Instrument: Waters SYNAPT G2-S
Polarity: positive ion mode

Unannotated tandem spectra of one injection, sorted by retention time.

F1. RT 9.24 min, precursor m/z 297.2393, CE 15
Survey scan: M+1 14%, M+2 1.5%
m/z 110.030=54; 140.846=51; 143.117=62; 151.911=49; 153.829=58; 162.962=49; 183.888=63; 200.055=92; 214.780=53; 239.214=46; 243.025=49; 248.228=100; 272.148=45; 278.746=49.

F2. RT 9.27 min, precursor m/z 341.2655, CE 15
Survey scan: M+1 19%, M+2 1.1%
m/z 107.050=2; 186.911=3; 204.109=4; 254.153=2; 282.149=3; 296.096=3; 297.162=3; 299.282=4; 303.191=2; 310.142=4; 313.217=2; 320.231=5; 341.265=100.

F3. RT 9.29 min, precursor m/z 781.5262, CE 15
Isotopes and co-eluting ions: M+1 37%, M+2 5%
m/z 114.893=65; 184.074=56; 200.865=100; 372.820=48; 375.027=50; 404.044=48; 410.186=48; 516.796=71; 537.704=67; 549.812=62; 563.300=65; 687.083=52; 736.649=56; 762.667=81.

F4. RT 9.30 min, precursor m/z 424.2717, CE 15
m/z 182.897=90; 198.115=93; 207.065=48; 238.019=64; 239.014=55; 261.312=62; 273.029=48; 273.036=100; 304.233=62; 311.295=69; 324.321=50; 341.019=50; 385.169=59; 385.182=48.

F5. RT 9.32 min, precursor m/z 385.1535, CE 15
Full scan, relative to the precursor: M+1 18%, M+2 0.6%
m/z 103.870=64; 114.001=56; 129.011=54; 130.038=64; 145.942=61; 183.980=54; 204.252=79; 266.849=67; 285.003=89; 300.273=56; 313.370=83; 335.125=97; 361.026=94; 380.255=100.

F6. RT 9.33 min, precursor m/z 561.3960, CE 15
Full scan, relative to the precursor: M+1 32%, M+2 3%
m/z 136.183=1; 200.858=1; 320.861=1; 345.053=1; 368.180=1; 385.049=1; 421.387=2; 489.243=1; 525.341=2; 527.180=1; 529.873=2; 557.589=2; 558.394=1; 561.395=100.

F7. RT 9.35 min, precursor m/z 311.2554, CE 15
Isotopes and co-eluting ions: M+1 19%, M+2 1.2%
m/z 123.996=34; 136.818=44; 160.113=31; 167.073=67; 172.088=35; 181.998=43; 202.085=46; 202.135=78; 213.240=41; 218.125=35; 256.145=43; 268.129=100; 298.808=37; 311.252=52.

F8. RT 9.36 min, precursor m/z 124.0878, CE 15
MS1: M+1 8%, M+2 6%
m/z 107.060=95; 124.091=100.

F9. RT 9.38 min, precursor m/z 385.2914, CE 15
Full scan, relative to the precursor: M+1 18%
m/z 131.850=3; 147.087=4; 156.012=4; 163.873=3; 207.217=5; 231.112=4; 285.137=4; 301.098=3; 338.836=3; 350.992=3; 353.102=4; 369.671=3; 382.741=3; 385.292=100.

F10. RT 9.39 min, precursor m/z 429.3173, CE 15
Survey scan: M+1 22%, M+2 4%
m/z 123.989=5; 134.074=8; 223.155=5; 309.276=10; 311.293=40; 311.298=15; 312.299=8; 312.340=5; 328.837=6; 332.088=4; 375.930=4; 396.794=4; 413.256=4; 429.316=100.

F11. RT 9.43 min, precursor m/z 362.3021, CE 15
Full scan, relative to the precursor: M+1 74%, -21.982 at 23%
m/z 118.998=63; 141.069=60; 161.019=57; 182.900=100; 185.041=66; 186.909=63; 188.082=69; 226.907=94; 237.113=69; 243.104=54; 274.228=54; 303.189=66; 344.857=94; 346.222=54.

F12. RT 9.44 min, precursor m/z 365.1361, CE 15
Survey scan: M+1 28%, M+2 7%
m/z 105.034=24; 120.987=13; 154.969=25; 166.083=21; 182.059=19; 182.126=20; 184.984=21; 185.889=36; 187.047=24; 200.863=15; 285.253=17; 324.986=14; 325.232=15; 365.134=100.

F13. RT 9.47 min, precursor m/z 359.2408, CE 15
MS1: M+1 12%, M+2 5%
m/z 140.051=6; 145.823=6; 148.112=6; 159.088=5; 182.112=4; 184.155=6; 208.087=4; 220.205=6; 222.035=4; 303.175=4; 317.180=5; 343.131=7; 344.297=4; 359.241=100.

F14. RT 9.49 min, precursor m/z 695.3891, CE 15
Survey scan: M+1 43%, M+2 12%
m/z 252.874=15; 263.006=31; 283.265=18; 298.936=17; 354.814=15; 357.083=17; 409.944=24; 470.523=23; 538.550=15; 581.241=100; 637.302=83; 638.311=24; 640.289=21; 695.381=23.

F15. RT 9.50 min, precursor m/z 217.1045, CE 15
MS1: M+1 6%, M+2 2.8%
m/z 115.054=60; 118.068=93; 124.052=52; 128.064=100; 137.107=71; 137.927=36; 142.087=57; 161.110=67; 162.037=69; 186.094=71; 189.069=47; 192.153=55; 203.078=86; 217.102=60.

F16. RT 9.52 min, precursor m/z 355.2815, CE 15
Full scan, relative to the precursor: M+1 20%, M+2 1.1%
m/z 109.056=2; 116.933=3; 157.042=2; 161.057=2; 165.210=2; 183.806=2; 188.025=3; 191.944=3; 228.046=2; 232.119=2; 252.906=2; 272.116=2; 308.930=2; 355.282=100.

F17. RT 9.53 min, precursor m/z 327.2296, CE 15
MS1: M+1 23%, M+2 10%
m/z 146.034=58; 147.115=60; 161.098=39; 167.089=52; 185.094=73; 216.051=48; 220.157=50; 238.031=54; 240.280=60; 270.072=46; 275.759=42; 291.835=46; 298.129=100; 323.859=44.

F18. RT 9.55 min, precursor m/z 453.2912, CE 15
m/z 166.084=100; 184.888=72; 184.981=48; 194.966=59; 215.117=41; 218.843=45; 249.786=59; 281.002=67; 295.066=48; 319.237=62; 334.045=66; 357.192=57; 413.309=71; 414.262=79.

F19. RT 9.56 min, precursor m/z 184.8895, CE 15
m/z 101.037=46; 104.956=43; 146.070=66; 157.084=54; 164.084=43; 173.124=94; 181.087=100.

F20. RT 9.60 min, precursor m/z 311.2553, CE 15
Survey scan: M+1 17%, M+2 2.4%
m/z 130.073=49; 135.110=34; 138.921=32; 159.100=38; 163.064=48; 163.110=47; 191.927=60; 197.056=42; 207.061=40; 236.234=35; 253.034=48; 274.050=34; 303.873=37; 311.260=100.

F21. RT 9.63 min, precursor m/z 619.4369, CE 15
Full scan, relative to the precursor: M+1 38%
m/z 175.959=8; 178.000=6; 221.087=7; 319.032=6; 427.302=7; 444.508=5; 485.322=5; 486.102=6; 506.363=8; 576.029=7; 583.385=8; 588.093=6; 602.700=14; 619.438=100.

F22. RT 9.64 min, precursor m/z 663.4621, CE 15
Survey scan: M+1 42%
m/z 176.012=39; 187.062=59; 218.923=27; 309.278=100; 339.158=35; 395.186=41; 413.289=44; 478.894=28; 496.261=33; 555.656=28; 560.518=42; 595.317=43; 595.994=30; 663.464=44.

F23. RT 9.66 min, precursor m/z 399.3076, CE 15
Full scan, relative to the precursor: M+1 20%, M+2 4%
m/z 107.123=2; 133.040=2; 154.052=2; 163.942=2; 240.079=2; 240.152=2; 263.319=2; 273.316=5; 281.248=2; 283.264=2; 305.296=3; 362.341=2; 384.668=3; 399.306=100.

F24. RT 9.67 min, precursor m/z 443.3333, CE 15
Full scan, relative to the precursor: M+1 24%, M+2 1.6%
m/z 139.156=3; 184.888=2; 197.096=3; 236.808=2; 243.124=2; 283.270=2; 291.335=2; 293.301=2; 318.366=2; 323.124=3; 399.171=6; 420.073=4; 432.300=2; 443.332=100.

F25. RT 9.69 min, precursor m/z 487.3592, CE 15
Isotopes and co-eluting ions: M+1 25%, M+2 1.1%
m/z 158.964=16; 180.904=9; 216.836=21; 244.889=15; 279.904=10; 294.008=10; 308.804=9; 319.145=11; 350.199=9; 374.745=11; 432.858=13; 460.834=9; 473.296=9; 487.358=100.

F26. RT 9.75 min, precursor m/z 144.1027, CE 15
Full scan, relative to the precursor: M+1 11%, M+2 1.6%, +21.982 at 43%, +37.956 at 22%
m/z 115.054=22; 131.057=15; 133.112=37; 144.104=100.

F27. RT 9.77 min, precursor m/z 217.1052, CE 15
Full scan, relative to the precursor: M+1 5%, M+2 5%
m/z 107.062=30; 120.083=37; 131.859=29; 132.084=36; 136.017=31; 137.077=27; 147.065=26; 147.095=32; 151.074=49; 161.079=38; 169.090=23; 182.057=27; 188.122=100; 205.094=32.

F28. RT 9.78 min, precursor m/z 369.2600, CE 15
m/z 186.909=51; 222.937=36; 244.277=42; 248.986=35; 259.104=41; 266.999=57; 268.198=45; 283.260=38; 291.142=43; 310.309=39; 315.120=32; 355.066=43; 362.441=84; 369.265=100.

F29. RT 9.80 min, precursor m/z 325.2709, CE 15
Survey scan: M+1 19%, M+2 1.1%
m/z 133.139=9; 135.083=9; 138.975=10; 154.968=17; 170.879=9; 184.208=12; 207.770=10; 221.099=9; 260.813=10; 289.023=9; 295.154=15; 295.908=10; 306.962=11; 325.271=100.

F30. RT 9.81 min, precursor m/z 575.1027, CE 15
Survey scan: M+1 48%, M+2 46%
m/z 140.072=65; 184.948=71; 233.256=63; 287.194=67; 311.963=75; 353.145=69; 373.007=65; 466.700=94; 487.328=96; 496.741=67; 508.358=60; 535.296=60; 549.234=100; 571.379=79.

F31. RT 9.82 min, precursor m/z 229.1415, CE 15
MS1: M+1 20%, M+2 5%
m/z 106.063=77; 114.921=67; 118.065=65; 132.057=97; 142.091=76; 144.081=50; 145.102=73; 148.005=100; 159.079=80; 159.121=80; 174.100=66; 189.110=50; 190.108=77; 199.138=67.

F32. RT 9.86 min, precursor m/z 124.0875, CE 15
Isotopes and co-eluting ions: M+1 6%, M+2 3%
m/z 103.025=18; 104.008=25; 105.909=17; 106.021=21; 107.061=19; 108.136=11; 109.932=15; 116.854=16; 116.920=14; 118.916=13; 119.970=25; 120.992=28; 122.093=22; 124.089=100.

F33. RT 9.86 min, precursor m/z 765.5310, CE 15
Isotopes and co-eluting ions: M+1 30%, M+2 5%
m/z 271.824=2; 388.710=2; 443.510=3; 488.707=3; 528.103=4; 541.279=3; 576.634=3; 631.706=3; 636.085=3; 677.613=4; 731.231=3; 743.143=2; 758.133=3; 765.531=100.

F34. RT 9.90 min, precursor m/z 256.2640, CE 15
m/z 115.055=84; 133.054=45; 145.087=95; 148.048=55; 172.087=50; 173.095=43; 184.111=64; 186.075=50; 201.131=100; 203.115=55; 215.130=68; 229.112=48; 240.274=55; 256.260=70.

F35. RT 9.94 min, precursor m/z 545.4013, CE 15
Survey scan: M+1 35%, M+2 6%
m/z 107.009=1; 124.924=1; 139.966=1; 206.811=2; 268.999=1; 315.039=1; 327.159=1; 390.883=1; 403.712=3; 427.326=1; 489.541=1; 500.707=1; 529.070=2; 545.402=100.

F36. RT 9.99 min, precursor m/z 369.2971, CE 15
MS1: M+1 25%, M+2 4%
m/z 119.015=18; 119.889=17; 134.964=15; 150.916=17; 158.923=9; 168.148=14; 176.038=12; 183.900=13; 225.133=14; 236.762=13; 293.975=13; 294.058=9; 336.323=11; 369.297=100.

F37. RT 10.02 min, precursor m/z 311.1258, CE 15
m/z 123.116=37; 142.939=47; 151.110=37; 179.028=42; 181.099=58; 181.961=51; 184.894=98; 185.886=60; 186.129=63; 255.159=51; 257.085=47; 290.166=100; 293.140=51; 293.170=51.

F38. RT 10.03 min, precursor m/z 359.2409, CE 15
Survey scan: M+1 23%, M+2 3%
m/z 126.088=3; 189.152=6; 194.988=2; 232.806=3; 240.269=2; 273.213=4; 301.136=2; 301.285=3; 302.156=3; 313.203=4; 314.131=2; 359.240=100.

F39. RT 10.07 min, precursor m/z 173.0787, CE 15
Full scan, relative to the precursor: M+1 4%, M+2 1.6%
m/z 100.105=51; 106.064=66; 115.054=100; 117.058=98; 125.831=58; 128.898=54; 136.104=51; 150.009=61; 151.175=58; 154.065=69; 156.079=58; 158.083=53; 161.162=64; 169.989=85.

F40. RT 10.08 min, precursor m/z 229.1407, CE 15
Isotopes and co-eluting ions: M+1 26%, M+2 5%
m/z 121.076=36; 128.061=71; 136.114=44; 142.089=51; 143.072=42; 148.088=100; 148.114=40; 149.071=42; 150.132=36; 174.133=36; 185.084=60; 188.119=38; 198.786=38; 227.211=74.

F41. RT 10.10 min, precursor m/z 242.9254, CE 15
m/z 103.055=57; 115.057=79; 132.080=74; 145.077=60; 146.073=57; 154.068=100; 159.091=48; 184.108=45; 184.895=48; 187.121=55; 198.111=38; 199.096=50; 215.149=38; 230.149=62.

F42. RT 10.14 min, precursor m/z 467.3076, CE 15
m/z 122.922=15; 252.900=13; 262.951=13; 286.846=17; 295.152=12; 296.762=15; 303.277=14; 337.254=19; 354.907=14; 366.733=12; 386.298=16; 406.227=16; 464.250=16; 467.309=100.

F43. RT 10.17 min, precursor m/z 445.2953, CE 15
m/z 112.898=59; 112.961=51; 168.112=44; 184.887=62; 193.994=72; 231.057=54; 249.013=44; 265.013=92; 311.129=51; 313.068=95; 347.109=49; 359.214=87; 387.252=69; 403.251=100.

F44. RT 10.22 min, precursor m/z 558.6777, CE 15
m/z 201.861=57; 210.938=57; 237.211=45; 238.880=67; 243.046=100; 247.093=62; 265.947=53; 298.138=45; 327.156=38; 356.843=38; 425.062=47; 516.235=43; 536.646=74; 558.671=60.

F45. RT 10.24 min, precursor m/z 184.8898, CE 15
m/z 102.954=37; 103.042=33; 106.052=35; 122.086=100; 144.056=41; 148.085=52; 156.079=72; 159.094=65; 170.082=30; 170.095=43.

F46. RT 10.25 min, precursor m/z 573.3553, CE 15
m/z 106.952=75; 224.018=100; 224.032=55; 269.033=75; 300.887=87; 322.173=67; 329.195=47; 359.168=58; 373.234=62; 437.001=47; 446.755=47; 502.050=51; 530.001=60; 560.510=98.

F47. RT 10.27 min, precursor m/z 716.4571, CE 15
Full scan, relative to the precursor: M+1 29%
m/z 106.950=3; 158.965=3; 232.811=2; 300.002=2; 332.379=2; 448.781=2; 519.427=2; 608.870=2; 622.797=2; 654.828=2; 659.012=2; 663.084=2; 713.603=2; 716.459=100.

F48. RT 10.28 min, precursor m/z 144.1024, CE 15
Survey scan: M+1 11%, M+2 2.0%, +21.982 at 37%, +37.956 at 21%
m/z 103.959=13; 104.896=11; 116.050=23; 129.056=11; 144.100=100.

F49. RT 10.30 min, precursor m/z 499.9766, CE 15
m/z 150.116=69; 163.001=71; 180.902=79; 185.888=71; 202.889=55; 250.958=71; 255.175=60; 264.963=71; 340.327=98; 342.839=45; 359.103=100; 413.865=50; 446.969=50; 465.196=71.

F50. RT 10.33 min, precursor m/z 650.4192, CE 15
m/z 106.950=2; 158.967=1; 190.915=1; 307.156=1; 349.113=1; 415.378=1; 468.462=1; 476.288=2; 539.805=1; 584.177=1; 586.022=1; 617.607=2; 641.871=1; 650.420=100.

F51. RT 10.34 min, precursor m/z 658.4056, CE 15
m/z 122.926=5; 184.885=6; 249.786=5; 342.816=10; 347.163=6; 375.249=5; 388.850=7; 416.249=5; 478.666=7; 542.989=7; 587.942=5; 628.394=6; 628.405=5; 658.411=100.

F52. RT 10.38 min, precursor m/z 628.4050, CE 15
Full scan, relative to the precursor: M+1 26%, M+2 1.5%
m/z 155.961=15; 162.016=23; 174.938=8; 199.171=14; 216.838=14; 282.968=10; 319.933=15; 389.850=11; 544.374=13; 549.158=9; 586.380=22; 592.865=16; 593.367=15; 628.407=100.

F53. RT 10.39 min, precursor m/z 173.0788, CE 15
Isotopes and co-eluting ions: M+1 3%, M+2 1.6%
m/z 115.054=51; 120.085=55; 127.054=34; 130.068=64; 132.080=47; 134.064=51; 143.072=100; 144.079=30; 146.098=32; 147.092=49; 149.079=60; 156.079=43; 157.090=85; 161.084=68.

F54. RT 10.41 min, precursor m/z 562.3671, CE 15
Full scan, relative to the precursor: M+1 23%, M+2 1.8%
m/z 100.123=1; 193.078=1; 207.008=2; 269.804=2; 286.090=2; 334.158=1; 435.236=2; 484.040=1; 501.558=1; 507.746=1; 525.588=2; 529.184=1; 552.184=1; 562.367=100.

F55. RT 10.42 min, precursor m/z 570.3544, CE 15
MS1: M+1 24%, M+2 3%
m/z 158.961=47; 216.837=93; 279.904=37; 298.978=62; 348.197=40; 366.955=36; 383.764=33; 461.513=48; 463.813=32; 467.455=33; 512.550=49; 540.349=71; 540.851=100; 570.350=51.

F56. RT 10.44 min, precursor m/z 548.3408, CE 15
m/z 104.073=27; 123.941=33; 247.165=42; 287.203=25; 296.333=23; 312.127=24; 335.161=23; 344.103=29; 413.130=24; 457.767=26; 481.228=43; 518.338=100; 541.613=54; 548.337=29.

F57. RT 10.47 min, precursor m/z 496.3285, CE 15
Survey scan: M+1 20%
m/z 100.140=2; 160.197=3; 173.043=2; 202.070=2; 226.072=2; 226.950=2; 261.893=2; 269.915=2; 319.690=2; 349.426=2; 356.419=2; 442.173=3; 468.127=2; 496.328=100.

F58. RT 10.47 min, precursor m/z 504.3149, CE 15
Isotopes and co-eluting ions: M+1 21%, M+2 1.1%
m/z 160.995=66; 186.895=71; 241.042=51; 271.081=59; 285.341=44; 346.938=83; 346.959=51; 390.023=47; 391.042=44; 394.402=83; 397.360=63; 434.090=51; 445.034=53; 474.318=100.

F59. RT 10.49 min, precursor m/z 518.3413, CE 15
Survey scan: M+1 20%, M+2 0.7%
m/z 298.953=10; 311.083=8; 323.953=9; 325.265=8; 326.975=22; 338.844=10; 384.185=9; 385.344=14; 389.242=10; 408.312=10; 441.188=12; 467.246=11; 485.661=10; 518.344=100.

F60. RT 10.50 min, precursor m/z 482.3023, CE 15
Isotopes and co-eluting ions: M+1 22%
m/z 127.979=58; 167.095=63; 269.025=53; 297.983=53; 304.813=70; 341.162=47; 422.181=49; 422.747=53; 427.249=47; 427.858=70; 441.224=98; 441.293=65; 452.283=100; 466.367=81.

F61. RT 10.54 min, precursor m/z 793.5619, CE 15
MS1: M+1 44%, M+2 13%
m/z 230.916=1; 231.929=1; 293.883=1; 331.758=1; 448.197=1; 458.541=1; 509.285=1; 579.370=1; 624.839=1; 685.017=1; 739.887=1; 766.646=1; 783.555=1; 793.563=100.

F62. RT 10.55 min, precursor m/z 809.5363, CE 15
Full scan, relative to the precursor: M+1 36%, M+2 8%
m/z 189.115=2; 234.895=2; 306.888=2; 311.299=2; 382.784=2; 402.191=2; 515.346=2; 581.023=3; 587.429=3; 666.721=3; 683.053=2; 719.925=3; 784.516=3; 809.534=100.

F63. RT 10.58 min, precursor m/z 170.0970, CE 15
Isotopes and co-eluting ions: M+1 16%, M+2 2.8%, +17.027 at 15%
m/z 107.059=46; 118.160=51; 132.081=41; 142.066=34; 142.073=49; 143.074=73; 152.061=100; 159.081=37; 167.210=34; 170.099=85.

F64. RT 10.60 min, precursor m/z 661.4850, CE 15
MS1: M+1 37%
m/z 661.485=100.

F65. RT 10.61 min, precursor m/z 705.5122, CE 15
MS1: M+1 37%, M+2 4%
m/z 106.952=1; 184.891=1; 226.969=1; 256.774=1; 358.905=1; 372.425=1; 411.793=1; 420.900=1; 475.280=1; 520.006=1; 592.420=1; 652.789=1; 697.081=1; 705.511=100.

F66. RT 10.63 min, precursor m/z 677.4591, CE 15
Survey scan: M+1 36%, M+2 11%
m/z 132.986=2; 165.143=3; 200.860=3; 268.851=2; 362.764=2; 413.264=2; 440.249=3; 474.883=3; 541.710=2; 544.864=3; 551.296=2; 557.409=2; 656.556=3; 677.459=100.

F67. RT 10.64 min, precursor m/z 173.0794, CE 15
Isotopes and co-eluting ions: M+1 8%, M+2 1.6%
m/z 106.066=100; 107.973=45; 115.057=69; 130.066=40; 130.120=48; 135.091=48; 142.062=36; 159.091=48; 159.105=69; 160.100=43; 161.082=76; 161.096=55; 161.124=40; 173.081=60.

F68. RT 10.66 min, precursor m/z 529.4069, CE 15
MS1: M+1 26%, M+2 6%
m/z 529.407=100.

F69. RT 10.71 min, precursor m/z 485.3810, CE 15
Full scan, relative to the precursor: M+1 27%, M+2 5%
m/z 148.927=1; 216.829=1; 216.837=1; 219.001=1; 255.232=1; 308.038=1; 351.029=1; 351.144=1; 377.031=1; 380.972=1; 415.650=1; 420.871=1; 427.209=1; 485.380=100.

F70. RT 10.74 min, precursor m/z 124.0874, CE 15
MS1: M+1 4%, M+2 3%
m/z 100.957=87; 100.970=76; 103.957=47; 106.019=47; 107.061=94; 112.910=47; 112.949=42; 113.031=89; 118.051=100; 119.029=58; 120.978=52; 121.098=68; 124.084=52.

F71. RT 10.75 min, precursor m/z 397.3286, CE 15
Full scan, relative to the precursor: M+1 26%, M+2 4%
m/z 141.069=6; 157.079=7; 173.078=7; 185.168=6; 189.010=7; 214.233=6; 229.139=10; 239.001=8; 287.202=8; 327.203=6; 357.157=10; 357.814=6; 357.830=8; 397.328=100.

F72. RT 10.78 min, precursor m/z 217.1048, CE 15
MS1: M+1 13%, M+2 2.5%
m/z 117.045=68; 125.106=71; 135.101=73; 141.056=63; 144.083=47; 160.074=53; 172.099=50; 173.107=53; 174.090=100; 174.126=74; 186.103=63; 188.070=50; 201.106=82; 202.065=53.

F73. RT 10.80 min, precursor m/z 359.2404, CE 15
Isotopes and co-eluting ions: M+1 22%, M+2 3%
m/z 100.920=7; 118.025=8; 136.889=9; 158.081=9; 178.113=10; 196.825=9; 261.136=7; 269.312=7; 294.250=10; 298.111=28; 300.260=7; 326.277=8; 345.738=7; 359.239=100.

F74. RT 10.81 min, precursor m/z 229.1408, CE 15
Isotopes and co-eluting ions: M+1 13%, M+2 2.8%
m/z 100.958=59; 109.051=41; 124.087=47; 142.088=50; 159.091=48; 159.096=39; 172.110=41; 174.104=40; 174.129=48; 176.104=40; 176.952=60; 190.096=79; 203.177=100; 214.121=40.

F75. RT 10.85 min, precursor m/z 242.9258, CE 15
m/z 130.063=54; 132.045=54; 133.075=60; 149.085=60; 157.085=100; 163.132=46; 168.080=63; 186.098=67; 187.109=50; 189.145=73; 195.971=44; 202.132=90; 203.140=58; 229.119=63.

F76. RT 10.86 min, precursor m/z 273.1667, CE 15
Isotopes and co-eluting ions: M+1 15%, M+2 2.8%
m/z 110.056=8; 149.080=17; 169.077=8; 170.060=25; 174.117=10; 175.126=9; 177.144=11; 185.116=8; 192.175=10; 199.118=8; 218.104=8; 236.101=19; 245.120=8; 273.166=100.

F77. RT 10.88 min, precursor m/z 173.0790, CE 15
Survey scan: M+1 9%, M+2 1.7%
m/z 115.056=93; 120.999=67; 126.967=100; 129.856=83; 130.068=90; 135.091=92; 142.065=67; 143.072=93; 144.096=69; 147.058=67; 157.051=69; 159.089=79; 160.101=67; 162.115=88.

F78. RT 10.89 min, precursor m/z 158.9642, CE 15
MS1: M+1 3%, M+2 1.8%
m/z 106.853=34; 108.069=100; 115.053=81; 120.043=51; 120.057=40; 120.085=42; 143.072=53; 151.146=47; 152.053=49; 152.873=32; 154.065=60; 156.065=40.

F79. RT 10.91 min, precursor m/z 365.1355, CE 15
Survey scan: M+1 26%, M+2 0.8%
m/z 142.078=83; 184.891=57; 190.121=54; 200.864=45; 218.154=66; 225.139=57; 231.099=51; 242.133=71; 282.847=63; 285.852=48; 309.079=45; 319.216=77; 344.939=77; 365.139=100.

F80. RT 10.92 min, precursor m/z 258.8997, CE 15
m/z 105.038=79; 125.082=47; 134.095=36; 138.089=38; 157.098=74; 162.115=34; 174.129=100; 184.087=60; 185.107=34; 186.127=42; 187.097=49; 188.143=40; 222.048=53; 244.113=74.

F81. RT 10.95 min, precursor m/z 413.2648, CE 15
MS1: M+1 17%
m/z 107.084=42; 144.934=35; 228.101=30; 247.085=31; 291.758=45; 303.337=31; 316.115=35; 335.142=100; 344.285=31; 371.048=52; 372.175=42; 387.721=44; 392.449=32; 413.265=73.

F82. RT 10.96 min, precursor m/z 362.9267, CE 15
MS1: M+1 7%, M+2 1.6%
m/z 136.111=49; 163.084=40; 210.067=80; 216.177=57; 216.854=71; 220.169=51; 229.079=86; 239.205=43; 242.171=100; 243.099=40; 299.091=51.

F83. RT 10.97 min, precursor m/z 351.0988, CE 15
m/z 115.094=48; 123.083=29; 123.895=24; 149.081=33; 165.070=33; 202.138=34; 222.823=26; 250.970=29; 264.127=55; 272.147=100; 282.195=34; 291.103=41; 310.124=34; 323.093=41.

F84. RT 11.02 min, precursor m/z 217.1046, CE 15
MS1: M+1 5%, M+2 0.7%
m/z 107.074=53; 124.152=40; 133.076=100; 143.076=31; 147.079=29; 155.059=37; 174.103=48; 175.128=35; 178.117=29; 189.070=27; 189.145=41; 190.114=53; 203.972=32; 217.105=87.

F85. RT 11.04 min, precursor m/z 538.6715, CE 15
m/z 107.966=26; 150.977=27; 184.883=44; 184.888=26; 200.864=77; 215.083=27; 272.066=29; 291.059=40; 338.860=28; 355.153=36; 388.018=27; 417.698=32; 467.102=34; 538.668=100.

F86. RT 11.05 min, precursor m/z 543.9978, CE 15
m/z 118.112=19; 122.923=41; 158.965=76; 190.906=19; 205.015=32; 205.112=46; 216.832=21; 270.040=28; 331.069=18; 334.287=29; 431.936=19; 523.998=100; 525.651=27; 535.320=32.

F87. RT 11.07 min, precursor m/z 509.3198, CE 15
m/z 240.021=57; 267.266=94; 281.996=92; 291.302=69; 301.115=59; 328.265=59; 356.140=54; 369.651=78; 410.364=63; 442.297=51; 461.181=51; 462.001=52; 490.066=66; 497.999=100.

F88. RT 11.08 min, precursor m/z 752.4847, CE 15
m/z 106.953=8; 259.920=9; 284.889=9; 349.882=7; 382.866=7; 398.130=7; 434.194=6; 556.764=7; 625.475=7; 629.383=8; 750.054=8; 750.507=6; 752.478=100; 752.491=88.

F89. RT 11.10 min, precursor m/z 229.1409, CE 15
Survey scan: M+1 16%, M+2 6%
m/z 116.056=56; 130.069=100; 132.061=38; 132.082=42; 144.080=36; 147.095=44; 151.099=36; 151.108=47; 159.092=85; 160.114=56; 174.127=56; 176.964=42; 189.112=40; 214.111=56.

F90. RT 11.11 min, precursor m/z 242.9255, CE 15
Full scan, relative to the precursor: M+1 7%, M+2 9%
m/z 103.021=40; 124.090=100; 134.098=49; 158.081=55; 160.112=47; 188.118=45; 198.096=84.

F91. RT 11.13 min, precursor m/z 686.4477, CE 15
m/z 135.932=2; 207.008=1; 245.954=1; 268.806=1; 296.151=1; 400.997=1; 409.751=2; 426.376=2; 455.466=1; 548.823=2; 554.320=1; 614.073=2; 654.166=1; 686.446=100.
